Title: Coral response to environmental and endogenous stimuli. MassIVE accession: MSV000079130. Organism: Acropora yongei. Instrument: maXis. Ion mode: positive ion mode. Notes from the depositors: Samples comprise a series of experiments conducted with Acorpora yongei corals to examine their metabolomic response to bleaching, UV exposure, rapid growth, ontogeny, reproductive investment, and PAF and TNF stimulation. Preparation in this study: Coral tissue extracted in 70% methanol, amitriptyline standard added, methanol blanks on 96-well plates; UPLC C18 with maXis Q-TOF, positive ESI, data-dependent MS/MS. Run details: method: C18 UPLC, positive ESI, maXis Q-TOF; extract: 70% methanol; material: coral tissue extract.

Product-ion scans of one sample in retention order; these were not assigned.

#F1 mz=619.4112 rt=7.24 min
617.390 13
617.357 17
558.322 13
553.262 11
487.348 12
477.361 11
445.272 14
442.267 12
434.334 16
415.245 11
314.097 11
283.172 11
259.105 14
241.021 12
200.151 11
196.091 11
196.067 11
185.079 12
184.073 100
155.084 11
153.060 11
125.000 11

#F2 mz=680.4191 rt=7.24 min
678.433 37
625.389 8
618.335 9
610.350 8
584.204 9
498.382 14
497.387 40
496.370 10
409.237 9
392.100 8
379.948 9
339.089 9
259.204 8
256.156 8
242.166 8
185.074 15
184.073 100
175.154 8
168.957 8
154.027 10
153.110 12
142.082 10

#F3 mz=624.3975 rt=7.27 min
622.433 10
621.334 7
605.398 7
595.231 8
489.247 7
425.227 7
419.118 7
377.136 8
376.151 8
358.112 7
311.253 7
263.127 8
251.161 7
210.112 7
196.068 7
188.053 12
185.077 7
184.102 7
184.073 100
142.048 7
124.999 8
95.085 7

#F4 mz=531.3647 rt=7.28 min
529.335 39
475.306 57
474.313 30
473.295 67
461.254 39
459.249 100
427.307 24
419.730 26
395.136 28
361.275 24
339.286 91
275.237 25
195.005 40
194.937 24
192.000 48
176.993 33
164.011 29
157.102 26
151.107 30
146.974 25
140.987 29
104.106 71

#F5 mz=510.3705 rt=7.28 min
485.359 12
469.334 11
451.319 13
441.209 13
395.238 15
384.300 11
369.338 11
340.289 18
339.286 21
296.133 12
285.279 11
251.057 11
215.182 11
184.071 41
155.138 12
155.005 11
149.131 11
133.107 11
125.001 11
107.085 10
104.122 13
104.106 100

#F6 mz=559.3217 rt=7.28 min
489.186 71
458.288 76
450.351 91
418.300 76
407.201 80
407.053 76
400.379 73
388.361 89
345.706 100
314.026 79
302.070 71
279.190 83
217.119 89
194.937 79
184.075 99
180.074 72
163.128 96
159.079 100
129.055 75
125.065 81
121.062 87
118.085 69

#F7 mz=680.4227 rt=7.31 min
678.467 15
636.470 8
530.332 9
483.239 8
478.295 8
466.242 8
464.370 8
423.751 8
411.215 8
380.242 8
351.219 9
305.063 8
295.147 7
279.077 10
253.066 8
220.040 9
213.117 9
193.121 9
192.944 8
185.073 8
184.071 100
164.108 11

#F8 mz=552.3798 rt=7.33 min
534.385 8
513.267 9
511.321 9
509.285 10
467.795 9
451.260 10
449.305 9
369.340 20
342.305 9
341.302 9
326.901 9
287.175 9
268.022 9
232.005 8
198.967 8
197.096 9
189.088 10
186.085 9
185.074 18
184.073 100
156.135 12
107.083 10

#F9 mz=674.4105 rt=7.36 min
672.390 17
671.281 14
617.366 15
616.367 50
615.362 44
579.364 12
516.766 13
514.444 12
492.395 14
491.370 39
478.321 12
461.198 12
459.237 18
437.254 12
422.286 13
361.259 19
344.900 12
295.236 14
226.946 12
184.072 100
157.070 15
104.107 12

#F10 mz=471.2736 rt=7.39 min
469.376 80
469.324 100
452.228 48
437.283 46
308.091 44
297.145 50
293.134 46
283.004 48
276.146 51
259.137 51
250.159 46
225.088 44
223.104 56
200.951 91
199.150 50
195.129 46
189.036 48
184.119 44
184.071 79
133.068 47
133.024 56
95.087 47

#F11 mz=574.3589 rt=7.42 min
572.389 3
566.347 4
539.224 3
517.318 6
516.313 17
515.309 100
492.370 7
489.306 6
489.282 6
473.239 4
370.334 8
369.337 6
319.136 3
308.056 4
239.174 4
216.053 4
184.075 12
176.993 3
146.979 9
120.962 3
113.058 3
104.108 31

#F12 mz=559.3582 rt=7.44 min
557.391 100
557.361 82
541.319 54
503.284 51
501.245 51
471.288 62
459.247 52
454.241 57
442.224 53
384.324 53
350.694 60
346.173 55
339.284 67
323.088 56
308.259 52
298.309 61
217.116 53
201.041 52
192.961 64
176.024 51
173.022 55
123.074 50
